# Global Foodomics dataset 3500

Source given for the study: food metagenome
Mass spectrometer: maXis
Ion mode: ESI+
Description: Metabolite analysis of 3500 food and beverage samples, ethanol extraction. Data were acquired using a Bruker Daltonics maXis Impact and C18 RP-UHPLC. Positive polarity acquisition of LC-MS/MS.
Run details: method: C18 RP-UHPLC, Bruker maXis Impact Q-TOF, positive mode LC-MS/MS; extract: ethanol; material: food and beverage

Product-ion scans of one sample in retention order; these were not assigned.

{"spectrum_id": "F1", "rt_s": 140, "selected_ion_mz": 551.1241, "data": [[117.0337, 4.0], [135.0438, 5.5], [145.0250, 4.8], [163.0383, 100.0], [164.0411, 13.6], [273.0272, 9.2], [374.0760, 5.4], [387.0625, 4.4], [393.0452, 5.0], [405.0746, 4.3], [411.0608, 18.7], [429.0710, 16.3], [430.0802, 5.1]]}

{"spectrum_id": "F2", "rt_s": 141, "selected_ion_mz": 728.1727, "data": [[163.0385, 25.8], [355.1036, 6.9], [377.0845, 100.0], [378.0879, 11.1]]}

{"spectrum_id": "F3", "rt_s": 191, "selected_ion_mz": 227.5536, "data": [[91.0546, 17.8], [119.0485, 28.5], [124.9912, 15.7], [142.9996, 16.7], [147.0436, 100.0], [148.0480, 8.8], [152.9864, 9.1], [157.0152, 4.5], [161.0098, 9.7], [167.0010, 4.9], [170.9961, 6.7], [189.0050, 5.0], [203.0269, 7.9], [213.0060, 6.4]]}

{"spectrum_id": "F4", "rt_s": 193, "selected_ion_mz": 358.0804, "data": [[91.0535, 4.0], [119.0490, 13.1], [147.0434, 100.0], [148.0487, 7.6], [257.0330, 6.2]]}

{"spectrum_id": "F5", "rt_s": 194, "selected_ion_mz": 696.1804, "data": [[147.0444, 12.3], [339.1073, 4.3], [361.0905, 100.0], [362.0931, 12.7]]}

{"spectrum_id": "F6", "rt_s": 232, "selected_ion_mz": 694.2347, "data": [[88.0758, 25.0], [148.0986, 10.7], [256.1211, 5.3], [271.0598, 100.0], [272.0638, 12.3], [274.1307, 16.7], [292.1393, 34.0], [293.1463, 4.8], [424.1804, 29.1], [425.1791, 7.5], [694.2314, 55.2]]}

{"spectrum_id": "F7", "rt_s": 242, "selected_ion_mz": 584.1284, "data": [[115.0368, 4.3], [219.0183, 6.6], [237.0310, 4.0], [271.0594, 100.0], [272.0603, 15.4], [293.0414, 6.7], [317.0827, 18.1], [327.0199, 9.0], [345.0312, 22.7], [363.0379, 15.2], [387.0389, 6.2], [471.0612, 7.6], [489.0703, 4.2]]}

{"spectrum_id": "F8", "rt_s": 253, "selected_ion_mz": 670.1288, "data": [[271.0590, 99.4], [272.0639, 21.0], [273.0737, 7.2], [287.0522, 17.4], [293.0409, 8.8], [295.0571, 6.8], [327.0252, 4.3], [345.0262, 8.3], [359.0935, 5.4], [363.0428, 5.3], [403.0849, 8.8], [471.0570, 4.1], [541.0958, 7.4], [603.1016, 8.2], [622.0300, 100.0], [623.0280, 20.8], [629.1517, 5.5]]}

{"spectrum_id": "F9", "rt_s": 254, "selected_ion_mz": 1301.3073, "data": [[271.0594, 100.0], [272.0629, 16.3], [519.1127, 7.6], [651.1549, 26.2], [652.1589, 8.3]]}

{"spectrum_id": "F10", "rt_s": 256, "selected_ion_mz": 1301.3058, "data": [[271.0596, 81.1], [272.0630, 12.8], [519.1133, 11.1], [651.1555, 100.0], [652.1588, 33.2], [653.1604, 8.2]]}

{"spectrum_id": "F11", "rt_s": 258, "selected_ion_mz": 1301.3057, "data": [[271.0595, 100.0], [272.0629, 15.6], [519.1140, 12.3], [651.1558, 98.8], [652.1600, 31.9], [653.1609, 8.1]]}

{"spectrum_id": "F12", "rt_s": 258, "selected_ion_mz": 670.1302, "data": [[271.0586, 31.9], [272.0632, 5.6], [287.0556, 4.3], [293.0421, 21.1], [539.9993, 4.7], [587.1324, 4.0], [622.0278, 100.0], [623.0324, 18.3]]}
